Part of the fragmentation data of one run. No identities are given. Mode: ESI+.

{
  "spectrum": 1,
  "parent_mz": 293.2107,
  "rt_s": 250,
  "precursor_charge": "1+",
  "ions": [
  {"mz": 81.0705, "intensity": 46},
  {"mz": 93.0704, "intensity": 65},
  {"mz": 95.0496, "intensity": 70},
  {"mz": 95.0860, "intensity": 58},
  {"mz": 99.0444, "intensity": 37},
  {"mz": 99.0809, "intensity": 49},
  {"mz": 107.0859, "intensity": 61},
  {"mz": 109.1015, "intensity": 44},
  {"mz": 119.0857, "intensity": 43},
  {"mz": 121.1014, "intensity": 38},
  {"mz": 123.0806, "intensity": 43},
  {"mz": 127.1119, "intensity": 45},
  {"mz": 151.1117, "intensity": 100},
  {"mz": 275.2048, "intensity": 41}
]
}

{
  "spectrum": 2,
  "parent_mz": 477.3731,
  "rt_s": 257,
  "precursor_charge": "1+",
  "ions": [
  {"mz": 95.0860, "intensity": 3},
  {"mz": 109.1014, "intensity": 2},
  {"mz": 125.0962, "intensity": 3},
  {"mz": 183.1742, "intensity": 3},
  {"mz": 238.1467, "intensity": 14},
  {"mz": 239.1485, "intensity": 3},
  {"mz": 240.2319, "intensity": 100},
  {"mz": 241.2353, "intensity": 20},
  {"mz": 477.3719, "intensity": 15}
]
}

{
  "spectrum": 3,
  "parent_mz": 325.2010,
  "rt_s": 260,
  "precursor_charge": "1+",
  "ions": [
  {"mz": 81.0705, "intensity": 74},
  {"mz": 93.0703, "intensity": 60},
  {"mz": 95.0859, "intensity": 84},
  {"mz": 99.0445, "intensity": 71},
  {"mz": 99.0810, "intensity": 62},
  {"mz": 107.0859, "intensity": 100},
  {"mz": 109.0651, "intensity": 60},
  {"mz": 109.1015, "intensity": 77},
  {"mz": 123.0806, "intensity": 63},
  {"mz": 125.0961, "intensity": 78},
  {"mz": 135.0807, "intensity": 59},
  {"mz": 289.1844, "intensity": 65},
  {"mz": 307.1949, "intensity": 65},
  {"mz": 325.1986, "intensity": 64}
]
}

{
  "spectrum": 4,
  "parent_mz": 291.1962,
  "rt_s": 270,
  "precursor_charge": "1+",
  "ions": [
  {"mz": 81.0704, "intensity": 52},
  {"mz": 93.0703, "intensity": 53},
  {"mz": 95.0860, "intensity": 51},
  {"mz": 99.0808, "intensity": 48},
  {"mz": 107.0859, "intensity": 63},
  {"mz": 119.0858, "intensity": 48},
  {"mz": 121.1013, "intensity": 47},
  {"mz": 125.0963, "intensity": 48},
  {"mz": 135.0803, "intensity": 51},
  {"mz": 149.0961, "intensity": 54},
  {"mz": 151.1117, "intensity": 52},
  {"mz": 273.1860, "intensity": 79},
  {"mz": 275.2049, "intensity": 65},
  {"mz": 291.1995, "intensity": 100}
]
}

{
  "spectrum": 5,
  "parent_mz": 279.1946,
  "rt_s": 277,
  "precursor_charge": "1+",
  "ions": [
  {"mz": 81.0705, "intensity": 78},
  {"mz": 93.0704, "intensity": 53},
  {"mz": 95.0860, "intensity": 100},
  {"mz": 97.0651, "intensity": 38},
  {"mz": 99.0808, "intensity": 39},
  {"mz": 107.0859, "intensity": 60},
  {"mz": 109.0650, "intensity": 59},
  {"mz": 109.1015, "intensity": 74},
  {"mz": 111.1171, "intensity": 43},
  {"mz": 121.1014, "intensity": 53},
  {"mz": 125.0598, "intensity": 81},
  {"mz": 127.1119, "intensity": 53},
  {"mz": 135.1169, "intensity": 56},
  {"mz": 149.0253, "intensity": 41}
]
}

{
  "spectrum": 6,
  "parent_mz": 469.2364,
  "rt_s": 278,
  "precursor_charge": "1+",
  "ions": [
  {"mz": 81.0704, "intensity": 12},
  {"mz": 93.0704, "intensity": 9},
  {"mz": 95.0860, "intensity": 14},
  {"mz": 99.0455, "intensity": 11},
  {"mz": 105.0703, "intensity": 8},
  {"mz": 107.0859, "intensity": 12},
  {"mz": 109.0664, "intensity": 8},
  {"mz": 109.1015, "intensity": 9},
  {"mz": 119.0858, "intensity": 8},
  {"mz": 125.0978, "intensity": 16},
  {"mz": 133.1012, "intensity": 8},
  {"mz": 225.1132, "intensity": 13},
  {"mz": 295.1572, "intensity": 7},
  {"mz": 469.2398, "intensity": 100}
]
}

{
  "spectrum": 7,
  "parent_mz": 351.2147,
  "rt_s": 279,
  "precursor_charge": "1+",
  "ions": [
  {"mz": 81.0704, "intensity": 15},
  {"mz": 93.0703, "intensity": 18},
  {"mz": 95.0859, "intensity": 16},
  {"mz": 99.0808, "intensity": 11},
  {"mz": 107.0870, "intensity": 13},
  {"mz": 109.0653, "intensity": 10},
  {"mz": 109.1015, "intensity": 12},
  {"mz": 111.0807, "intensity": 11},
  {"mz": 119.0858, "intensity": 10},
  {"mz": 121.1014, "intensity": 11},
  {"mz": 123.0807, "intensity": 11},
  {"mz": 125.0962, "intensity": 12},
  {"mz": 287.2034, "intensity": 14},
  {"mz": 351.2142, "intensity": 100}
]
}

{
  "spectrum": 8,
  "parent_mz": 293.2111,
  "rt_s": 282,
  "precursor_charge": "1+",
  "ions": [
  {"mz": 81.0704, "intensity": 57},
  {"mz": 93.0703, "intensity": 58},
  {"mz": 95.0496, "intensity": 47},
  {"mz": 95.0860, "intensity": 70},
  {"mz": 99.0808, "intensity": 52},
  {"mz": 107.0859, "intensity": 52},
  {"mz": 109.1015, "intensity": 45},
  {"mz": 121.1013, "intensity": 46},
  {"mz": 125.0963, "intensity": 45},
  {"mz": 133.1011, "intensity": 45},
  {"mz": 151.1117, "intensity": 100},
  {"mz": 275.2050, "intensity": 51},
  {"mz": 277.2206, "intensity": 51},
  {"mz": 293.2153, "intensity": 98}
]
}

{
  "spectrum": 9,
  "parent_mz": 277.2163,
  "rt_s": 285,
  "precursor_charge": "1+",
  "ions": [
  {"mz": 81.0705, "intensity": 83},
  {"mz": 91.0548, "intensity": 45},
  {"mz": 93.0703, "intensity": 66},
  {"mz": 95.0860, "intensity": 77},
  {"mz": 105.0702, "intensity": 55},
  {"mz": 107.0859, "intensity": 61},
  {"mz": 109.0652, "intensity": 41},
  {"mz": 109.1015, "intensity": 51},
  {"mz": 119.0857, "intensity": 48},
  {"mz": 121.1014, "intensity": 62},
  {"mz": 133.1012, "intensity": 38},
  {"mz": 135.1169, "intensity": 46},
  {"mz": 149.0234, "intensity": 47},
  {"mz": 277.2205, "intensity": 100}
]
}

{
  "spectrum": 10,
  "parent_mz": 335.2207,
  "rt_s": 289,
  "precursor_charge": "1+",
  "ions": [
  {"mz": 81.0705, "intensity": 15},
  {"mz": 93.0704, "intensity": 17},
  {"mz": 95.0860, "intensity": 15},
  {"mz": 107.0859, "intensity": 13},
  {"mz": 109.1027, "intensity": 11},
  {"mz": 111.0806, "intensity": 8},
  {"mz": 119.0857, "intensity": 8},
  {"mz": 121.1015, "intensity": 13},
  {"mz": 123.0806, "intensity": 11},
  {"mz": 125.0962, "intensity": 16},
  {"mz": 133.1016, "intensity": 8},
  {"mz": 151.1117, "intensity": 11},
  {"mz": 291.1949, "intensity": 9},
  {"mz": 335.2191, "intensity": 100}
]
}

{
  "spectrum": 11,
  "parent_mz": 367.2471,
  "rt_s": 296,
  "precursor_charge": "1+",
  "ions": [
  {"mz": 81.0705, "intensity": 56},
  {"mz": 93.0704, "intensity": 37},
  {"mz": 95.0859, "intensity": 72},
  {"mz": 97.1016, "intensity": 56},
  {"mz": 99.0446, "intensity": 37},
  {"mz": 99.0809, "intensity": 43},
  {"mz": 107.0859, "intensity": 58},
  {"mz": 109.1014, "intensity": 52},
  {"mz": 123.0806, "intensity": 40},
  {"mz": 125.0962, "intensity": 83},
  {"mz": 153.0910, "intensity": 31},
  {"mz": 189.1120, "intensity": 58},
  {"mz": 275.2000, "intensity": 53},
  {"mz": 293.2106, "intensity": 100}
]
}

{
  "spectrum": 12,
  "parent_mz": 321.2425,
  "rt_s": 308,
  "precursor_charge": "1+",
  "ions": [
  {"mz": 81.0704, "intensity": 82},
  {"mz": 93.0703, "intensity": 68},
  {"mz": 95.0859, "intensity": 100},
  {"mz": 99.0809, "intensity": 55},
  {"mz": 105.0702, "intensity": 53},
  {"mz": 107.0858, "intensity": 85},
  {"mz": 109.1014, "intensity": 68},
  {"mz": 119.0857, "intensity": 58},
  {"mz": 125.0963, "intensity": 52},
  {"mz": 133.1013, "intensity": 59},
  {"mz": 149.0961, "intensity": 51},
  {"mz": 151.1136, "intensity": 71},
  {"mz": 275.2001, "intensity": 64},
  {"mz": 321.2469, "intensity": 68}
]
}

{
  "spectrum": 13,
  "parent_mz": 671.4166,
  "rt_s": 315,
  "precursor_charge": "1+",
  "ions": [
  {"mz": 81.0704, "intensity": 70},
  {"mz": 89.0602, "intensity": 68},
  {"mz": 93.0703, "intensity": 69},
  {"mz": 95.0860, "intensity": 85},
  {"mz": 107.0859, "intensity": 100},
  {"mz": 109.1014, "intensity": 70},
  {"mz": 119.0857, "intensity": 54},
  {"mz": 121.1015, "intensity": 60},
  {"mz": 123.0805, "intensity": 44},
  {"mz": 125.0962, "intensity": 67},
  {"mz": 133.1029, "intensity": 51},
  {"mz": 137.1325, "intensity": 41},
  {"mz": 149.0961, "intensity": 47},
  {"mz": 151.1117, "intensity": 43}
]
}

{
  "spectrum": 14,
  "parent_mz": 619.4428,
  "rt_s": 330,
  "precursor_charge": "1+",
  "ions": [
  {"mz": 89.0602, "intensity": 2},
  {"mz": 95.0859, "intensity": 1},
  {"mz": 107.0859, "intensity": 1},
  {"mz": 133.0859, "intensity": 1},
  {"mz": 499.3604, "intensity": 1},
  {"mz": 619.4387, "intensity": 100}
]
}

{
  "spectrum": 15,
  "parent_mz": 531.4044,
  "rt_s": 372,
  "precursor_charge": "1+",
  "ions": [
  {"mz": 85.0774, "intensity": 8},
  {"mz": 85.1027, "intensity": 7},
  {"mz": 89.0602, "intensity": 34},
  {"mz": 133.0877, "intensity": 16},
  {"mz": 151.0987, "intensity": 10},
  {"mz": 177.1148, "intensity": 7},
  {"mz": 195.1228, "intensity": 12},
  {"mz": 361.3309, "intensity": 19},
  {"mz": 405.3579, "intensity": 14},
  {"mz": 406.3912, "intensity": 100},
  {"mz": 407.3940, "intensity": 27},
  {"mz": 435.3659, "intensity": 17},
  {"mz": 450.4243, "intensity": 10},
  {"mz": 451.4268, "intensity": 9}
]
}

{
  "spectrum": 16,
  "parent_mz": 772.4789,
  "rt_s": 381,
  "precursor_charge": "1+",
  "ions": [
  {"mz": 87.0452, "intensity": 3},
  {"mz": 89.0602, "intensity": 7},
  {"mz": 110.0729, "intensity": 3},
  {"mz": 112.0884, "intensity": 5},
  {"mz": 133.0876, "intensity": 5},
  {"mz": 647.3701, "intensity": 3},
  {"mz": 647.4697, "intensity": 100},
  {"mz": 648.4734, "intensity": 45},
  {"mz": 649.4736, "intensity": 6},
  {"mz": 691.4968, "intensity": 25},
  {"mz": 692.4999, "intensity": 25},
  {"mz": 693.5016, "intensity": 8}
]
}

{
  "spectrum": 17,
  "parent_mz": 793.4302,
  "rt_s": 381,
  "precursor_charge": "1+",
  "ions": [
  {"mz": 85.0767, "intensity": 16},
  {"mz": 87.0926, "intensity": 3},
  {"mz": 89.0609, "intensity": 2},
  {"mz": 131.0824, "intensity": 2},
  {"mz": 133.0871, "intensity": 4},
  {"mz": 269.2504, "intensity": 2},
  {"mz": 559.4174, "intensity": 16},
  {"mz": 560.4296, "intensity": 3},
  {"mz": 603.4420, "intensity": 10},
  {"mz": 670.5596, "intensity": 2},
  {"mz": 673.4879, "intensity": 14},
  {"mz": 674.5033, "intensity": 7},
  {"mz": 714.5851, "intensity": 2},
  {"mz": 793.4346, "intensity": 100}
]
}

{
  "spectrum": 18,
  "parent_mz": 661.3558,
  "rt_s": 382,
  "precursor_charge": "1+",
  "ions": [
  {"mz": 85.0773, "intensity": 5},
  {"mz": 89.0603, "intensity": 12},
  {"mz": 112.0885, "intensity": 7},
  {"mz": 133.0879, "intensity": 5},
  {"mz": 269.2520, "intensity": 9},
  {"mz": 427.3371, "intensity": 8},
  {"mz": 439.2088, "intensity": 5},
  {"mz": 471.3657, "intensity": 11},
  {"mz": 495.2647, "intensity": 10},
  {"mz": 541.4075, "intensity": 13},
  {"mz": 542.4186, "intensity": 5},
  {"mz": 551.3356, "intensity": 3},
  {"mz": 582.4944, "intensity": 9},
  {"mz": 661.3560, "intensity": 100}
]
}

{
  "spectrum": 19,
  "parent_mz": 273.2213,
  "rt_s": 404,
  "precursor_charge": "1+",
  "ions": [
  {"mz": 97.0658, "intensity": 4},
  {"mz": 110.0724, "intensity": 4},
  {"mz": 111.0817, "intensity": 3},
  {"mz": 124.0884, "intensity": 3},
  {"mz": 138.1037, "intensity": 4},
  {"mz": 149.0840, "intensity": 5},
  {"mz": 150.1028, "intensity": 21},
  {"mz": 163.0989, "intensity": 3},
  {"mz": 165.0094, "intensity": 6},
  {"mz": 174.0107, "intensity": 10},
  {"mz": 176.0087, "intensity": 5},
  {"mz": 188.0945, "intensity": 3},
  {"mz": 203.1454, "intensity": 4},
  {"mz": 273.2209, "intensity": 100}
]
}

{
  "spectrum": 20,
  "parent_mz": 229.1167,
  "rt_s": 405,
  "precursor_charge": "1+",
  "ions": [
  {"mz": 106.0404, "intensity": 22},
  {"mz": 110.0726, "intensity": 9},
  {"mz": 122.0730, "intensity": 10},
  {"mz": 147.0683, "intensity": 53},
  {"mz": 147.0806, "intensity": 19},
  {"mz": 148.0749, "intensity": 9},
  {"mz": 148.0886, "intensity": 20},
  {"mz": 149.0841, "intensity": 18},
  {"mz": 161.0842, "intensity": 11},
  {"mz": 187.0977, "intensity": 45},
  {"mz": 188.0938, "intensity": 19},
  {"mz": 188.1082, "intensity": 100},
  {"mz": 189.1141, "intensity": 17},
  {"mz": 202.1117, "intensity": 10}
]
}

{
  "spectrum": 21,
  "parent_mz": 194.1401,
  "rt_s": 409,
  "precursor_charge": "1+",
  "ions": [
  {"mz": 83.0610, "intensity": 34},
  {"mz": 85.0766, "intensity": 41},
  {"mz": 97.0764, "intensity": 37},
  {"mz": 110.0717, "intensity": 60},
  {"mz": 111.0919, "intensity": 74},
  {"mz": 112.0873, "intensity": 100},
  {"mz": 135.0442, "intensity": 35},
  {"mz": 136.0869, "intensity": 95},
  {"mz": 149.0821, "intensity": 39},
  {"mz": 151.0995, "intensity": 38},
  {"mz": 152.1181, "intensity": 41},
  {"mz": 153.1133, "intensity": 60},
  {"mz": 177.1135, "intensity": 69},
  {"mz": 194.1429, "intensity": 77}
]
}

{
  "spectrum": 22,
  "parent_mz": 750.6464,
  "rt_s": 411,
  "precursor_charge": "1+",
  "ions": [
  {"mz": 85.1025, "intensity": 7},
  {"mz": 87.0930, "intensity": 2},
  {"mz": 89.0602, "intensity": 14},
  {"mz": 133.0870, "intensity": 3},
  {"mz": 255.2317, "intensity": 59},
  {"mz": 256.2352, "intensity": 11},
  {"mz": 269.2516, "intensity": 5},
  {"mz": 283.2628, "intensity": 100},
  {"mz": 284.2713, "intensity": 16}
]
}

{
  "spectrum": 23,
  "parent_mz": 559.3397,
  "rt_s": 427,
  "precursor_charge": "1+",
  "ions": [
  {"mz": 95.0504, "intensity": 3},
  {"mz": 127.0226, "intensity": 4},
  {"mz": 128.9244, "intensity": 8},
  {"mz": 149.0975, "intensity": 3},
  {"mz": 204.9570, "intensity": 11},
  {"mz": 222.9645, "intensity": 78},
  {"mz": 223.9690, "intensity": 3},
  {"mz": 224.9629, "intensity": 4},
  {"mz": 254.2873, "intensity": 7},
  {"mz": 261.0198, "intensity": 3},
  {"mz": 279.0270, "intensity": 100},
  {"mz": 280.0288, "intensity": 14},
  {"mz": 281.0269, "intensity": 4},
  {"mz": 335.0894, "intensity": 15}
]
}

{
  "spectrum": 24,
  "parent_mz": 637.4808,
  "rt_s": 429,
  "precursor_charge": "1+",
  "ions": [
  {"mz": 177.1291, "intensity": 9},
  {"mz": 191.1087, "intensity": 8},
  {"mz": 233.1898, "intensity": 75},
  {"mz": 293.1573, "intensity": 10},
  {"mz": 295.1742, "intensity": 24},
  {"mz": 349.2192, "intensity": 21},
  {"mz": 377.2153, "intensity": 8},
  {"mz": 379.2685, "intensity": 8},
  {"mz": 395.2297, "intensity": 8},
  {"mz": 405.3033, "intensity": 10},
  {"mz": 451.2899, "intensity": 13},
  {"mz": 563.4205, "intensity": 39},
  {"mz": 619.4722, "intensity": 100},
  {"mz": 620.4753, "intensity": 62}
]
}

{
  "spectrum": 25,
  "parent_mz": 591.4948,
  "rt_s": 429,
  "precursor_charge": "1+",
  "ions": [
  {"mz": 194.1165, "intensity": 2},
  {"mz": 259.0464, "intensity": 2},
  {"mz": 333.0279, "intensity": 3},
  {"mz": 370.9843, "intensity": 3},
  {"mz": 591.4939, "intensity": 100}
]
}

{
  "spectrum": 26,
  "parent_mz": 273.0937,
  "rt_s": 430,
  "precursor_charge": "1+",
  "ions": [
  {"mz": 97.0659, "intensity": 3},
  {"mz": 110.0724, "intensity": 3},
  {"mz": 112.0881, "intensity": 6},
  {"mz": 124.0883, "intensity": 3},
  {"mz": 146.9990, "intensity": 3},
  {"mz": 150.1044, "intensity": 9},
  {"mz": 151.0989, "intensity": 3},
  {"mz": 165.0086, "intensity": 13},
  {"mz": 167.0079, "intensity": 4},
  {"mz": 174.0085, "intensity": 14},
  {"mz": 176.0096, "intensity": 7},
  {"mz": 203.1459, "intensity": 3},
  {"mz": 230.1424, "intensity": 3},
  {"mz": 273.0939, "intensity": 100}
]
}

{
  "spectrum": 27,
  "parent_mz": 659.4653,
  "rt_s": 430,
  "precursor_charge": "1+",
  "ions": [
  {"mz": 89.0607, "intensity": 1},
  {"mz": 120.0780, "intensity": 1},
  {"mz": 392.3630, "intensity": 1},
  {"mz": 419.2646, "intensity": 4},
  {"mz": 420.2639, "intensity": 3},
  {"mz": 491.2837, "intensity": 2},
  {"mz": 659.4643, "intensity": 100}
]
}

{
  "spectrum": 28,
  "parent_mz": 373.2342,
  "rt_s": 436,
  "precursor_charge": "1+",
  "ions": [
  {"mz": 90.9772, "intensity": 64},
  {"mz": 178.7797, "intensity": 4},
  {"mz": 327.2272, "intensity": 100},
  {"mz": 328.2352, "intensity": 22},
  {"mz": 373.2396, "intensity": 26}
]
}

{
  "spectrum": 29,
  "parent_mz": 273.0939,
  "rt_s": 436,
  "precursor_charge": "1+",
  "ions": [
  {"mz": 85.0773, "intensity": 23},
  {"mz": 95.0866, "intensity": 23},
  {"mz": 112.0883, "intensity": 34},
  {"mz": 136.0884, "intensity": 23},
  {"mz": 146.9993, "intensity": 32},
  {"mz": 150.1045, "intensity": 98},
  {"mz": 163.0995, "intensity": 33},
  {"mz": 165.0102, "intensity": 69},
  {"mz": 165.1156, "intensity": 24},
  {"mz": 174.0113, "intensity": 100},
  {"mz": 176.0085, "intensity": 30},
  {"mz": 177.1155, "intensity": 25},
  {"mz": 201.1655, "intensity": 47},
  {"mz": 230.1429, "intensity": 60}
]
}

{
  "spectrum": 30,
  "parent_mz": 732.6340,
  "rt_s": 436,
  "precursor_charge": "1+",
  "ions": [
  {"mz": 81.0710, "intensity": 10},
  {"mz": 83.0865, "intensity": 5},
  {"mz": 85.1022, "intensity": 5},
  {"mz": 89.0609, "intensity": 17},
  {"mz": 95.0867, "intensity": 5},
  {"mz": 117.0922, "intensity": 5},
  {"mz": 121.1022, "intensity": 6},
  {"mz": 123.1182, "intensity": 4},
  {"mz": 135.1182, "intensity": 11},
  {"mz": 219.2137, "intensity": 6},
  {"mz": 267.2357, "intensity": 6},
  {"mz": 281.2471, "intensity": 100},
  {"mz": 282.2502, "intensity": 27},
  {"mz": 309.2840, "intensity": 13}
]
}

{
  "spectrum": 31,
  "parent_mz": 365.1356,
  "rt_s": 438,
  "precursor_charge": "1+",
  "ions": [
  {"mz": 93.0945, "intensity": 3},
  {"mz": 184.8900, "intensity": 4},
  {"mz": 303.2364, "intensity": 4},
  {"mz": 324.3635, "intensity": 3},
  {"mz": 365.1359, "intensity": 100}
]
}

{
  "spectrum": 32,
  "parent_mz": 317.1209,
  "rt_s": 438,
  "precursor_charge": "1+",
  "ions": [
  {"mz": 80.9484, "intensity": 14},
  {"mz": 82.9458, "intensity": 2},
  {"mz": 90.9778, "intensity": 3},
  {"mz": 135.9953, "intensity": 2},
  {"mz": 150.0653, "intensity": 2},
  {"mz": 317.1203, "intensity": 100}
]
}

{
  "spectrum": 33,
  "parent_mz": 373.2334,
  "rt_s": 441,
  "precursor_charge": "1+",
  "ions": [
  {"mz": 87.0925, "intensity": 4},
  {"mz": 87.9692, "intensity": 3},
  {"mz": 90.9771, "intensity": 71},
  {"mz": 115.1318, "intensity": 5},
  {"mz": 129.8361, "intensity": 4},
  {"mz": 136.1564, "intensity": 4},
  {"mz": 294.9401, "intensity": 4},
  {"mz": 327.1925, "intensity": 10},
  {"mz": 327.2269, "intensity": 100},
  {"mz": 328.2321, "intensity": 27},
  {"mz": 373.2388, "intensity": 25}
]
}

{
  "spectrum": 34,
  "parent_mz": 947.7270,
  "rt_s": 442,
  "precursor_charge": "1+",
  "ions": [
  {"mz": 81.0709, "intensity": 5},
  {"mz": 95.0863, "intensity": 7},
  {"mz": 97.1023, "intensity": 3},
  {"mz": 121.1031, "intensity": 3},
  {"mz": 253.8839, "intensity": 3},
  {"mz": 455.3102, "intensity": 3},
  {"mz": 579.7265, "intensity": 3},
  {"mz": 597.4921, "intensity": 10},
  {"mz": 601.5256, "intensity": 4},
  {"mz": 623.5005, "intensity": 4},
  {"mz": 879.7383, "intensity": 100},
  {"mz": 880.7452, "intensity": 82},
  {"mz": 881.7645, "intensity": 15},
  {"mz": 945.1332, "intensity": 3}
]
}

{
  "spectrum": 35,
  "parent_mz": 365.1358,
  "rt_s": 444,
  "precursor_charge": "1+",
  "ions": [
  {"mz": 80.9185, "intensity": 3},
  {"mz": 110.0722, "intensity": 3},
  {"mz": 151.0988, "intensity": 3},
  {"mz": 162.9996, "intensity": 4},
  {"mz": 184.8903, "intensity": 5},
  {"mz": 204.1271, "intensity": 4},
  {"mz": 303.2345, "intensity": 7},
  {"mz": 319.2259, "intensity": 4},
  {"mz": 365.1353, "intensity": 100}
]
}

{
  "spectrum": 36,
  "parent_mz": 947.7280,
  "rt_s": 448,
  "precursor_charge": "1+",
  "ions": [
  {"mz": 81.0670, "intensity": 3},
  {"mz": 81.0714, "intensity": 13},
  {"mz": 95.0869, "intensity": 4},
  {"mz": 125.0058, "intensity": 3},
  {"mz": 151.1501, "intensity": 3},
  {"mz": 159.0895, "intensity": 3},
  {"mz": 188.9965, "intensity": 3},
  {"mz": 597.4944, "intensity": 13},
  {"mz": 601.5274, "intensity": 4},
  {"mz": 617.4775, "intensity": 4},
  {"mz": 623.5057, "intensity": 5},
  {"mz": 879.7397, "intensity": 100},
  {"mz": 880.7452, "intensity": 86},
  {"mz": 881.7659, "intensity": 14}
]
}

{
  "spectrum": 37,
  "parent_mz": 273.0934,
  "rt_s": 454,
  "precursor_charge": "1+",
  "ions": [
  {"mz": 97.0770, "intensity": 3},
  {"mz": 110.0725, "intensity": 2},
  {"mz": 112.0884, "intensity": 3},
  {"mz": 124.0880, "intensity": 3},
  {"mz": 146.9989, "intensity": 2},
  {"mz": 149.0835, "intensity": 3},
  {"mz": 150.1050, "intensity": 8},
  {"mz": 161.0833, "intensity": 3},
  {"mz": 165.0104, "intensity": 6},
  {"mz": 167.0076, "intensity": 4},
  {"mz": 174.0114, "intensity": 6},
  {"mz": 230.1432, "intensity": 3},
  {"mz": 233.0774, "intensity": 2},
  {"mz": 273.0940, "intensity": 100}
]
}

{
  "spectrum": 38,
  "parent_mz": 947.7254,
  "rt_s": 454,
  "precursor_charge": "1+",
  "ions": [
  {"mz": 81.0713, "intensity": 4},
  {"mz": 83.0872, "intensity": 3},
  {"mz": 95.0869, "intensity": 5},
  {"mz": 109.1024, "intensity": 3},
  {"mz": 144.9053, "intensity": 3},
  {"mz": 232.0926, "intensity": 2},
  {"mz": 352.4168, "intensity": 2},
  {"mz": 441.4821, "intensity": 3},
  {"mz": 575.5134, "intensity": 4},
  {"mz": 577.5259, "intensity": 4},
  {"mz": 599.5048, "intensity": 4},
  {"mz": 879.7419, "intensity": 100},
  {"mz": 880.7404, "intensity": 64},
  {"mz": 881.7689, "intensity": 13}
]
}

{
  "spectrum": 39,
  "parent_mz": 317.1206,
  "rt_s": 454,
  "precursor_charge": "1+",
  "ions": [
  {"mz": 80.9485, "intensity": 16},
  {"mz": 82.9464, "intensity": 9},
  {"mz": 83.9948, "intensity": 2},
  {"mz": 90.9779, "intensity": 4},
  {"mz": 100.9540, "intensity": 2},
  {"mz": 107.8534, "intensity": 2},
  {"mz": 110.0725, "intensity": 3},
  {"mz": 112.0888, "intensity": 2},
  {"mz": 150.0645, "intensity": 4},
  {"mz": 317.1201, "intensity": 100}
]
}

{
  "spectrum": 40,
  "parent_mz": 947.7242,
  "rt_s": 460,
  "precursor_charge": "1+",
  "ions": [
  {"mz": 81.0710, "intensity": 6},
  {"mz": 83.0868, "intensity": 5},
  {"mz": 90.9779, "intensity": 5},
  {"mz": 95.0869, "intensity": 13},
  {"mz": 109.1025, "intensity": 6},
  {"mz": 181.9992, "intensity": 3},
  {"mz": 307.1211, "intensity": 4},
  {"mz": 406.1186, "intensity": 3},
  {"mz": 583.2979, "intensity": 4},
  {"mz": 624.5237, "intensity": 3},
  {"mz": 785.6561, "intensity": 5},
  {"mz": 879.7411, "intensity": 100},
  {"mz": 880.7447, "intensity": 86},
  {"mz": 881.7451, "intensity": 10}
]
}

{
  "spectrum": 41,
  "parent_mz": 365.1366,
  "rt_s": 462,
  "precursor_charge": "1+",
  "ions": [
  {"mz": 85.0772, "intensity": 4},
  {"mz": 87.0935, "intensity": 3},
  {"mz": 90.9777, "intensity": 4},
  {"mz": 110.0720, "intensity": 4},
  {"mz": 163.0000, "intensity": 4},
  {"mz": 203.7748, "intensity": 3},
  {"mz": 211.0347, "intensity": 3},
  {"mz": 303.2363, "intensity": 4},
  {"mz": 365.1363, "intensity": 100}
]
}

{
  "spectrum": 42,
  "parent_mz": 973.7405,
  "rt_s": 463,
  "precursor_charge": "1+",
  "ions": [
  {"mz": 81.0713, "intensity": 15},
  {"mz": 83.0870, "intensity": 5},
  {"mz": 90.9779, "intensity": 4},
  {"mz": 93.0714, "intensity": 4},
  {"mz": 95.0167, "intensity": 5},
  {"mz": 95.0868, "intensity": 6},
  {"mz": 147.0494, "intensity": 5},
  {"mz": 226.9534, "intensity": 5},
  {"mz": 601.5285, "intensity": 8},
  {"mz": 623.5128, "intensity": 7},
  {"mz": 624.5094, "intensity": 4},
  {"mz": 905.7537, "intensity": 100},
  {"mz": 906.7557, "intensity": 78},
  {"mz": 907.7831, "intensity": 16}
]
}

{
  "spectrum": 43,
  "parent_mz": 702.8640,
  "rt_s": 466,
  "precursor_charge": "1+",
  "ions": [
  {"mz": 90.9771, "intensity": 40},
  {"mz": 158.9640, "intensity": 49},
  {"mz": 226.9513, "intensity": 100},
  {"mz": 227.9549, "intensity": 4},
  {"mz": 294.9384, "intensity": 7},
  {"mz": 362.9260, "intensity": 19},
  {"mz": 430.9133, "intensity": 5}
]
}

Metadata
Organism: Homo sapiens
Mass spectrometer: Q Exactive
Preparation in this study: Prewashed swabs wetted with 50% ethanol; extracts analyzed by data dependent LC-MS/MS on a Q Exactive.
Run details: material: skin and surface swab; extract: 50% ethanol swab
Data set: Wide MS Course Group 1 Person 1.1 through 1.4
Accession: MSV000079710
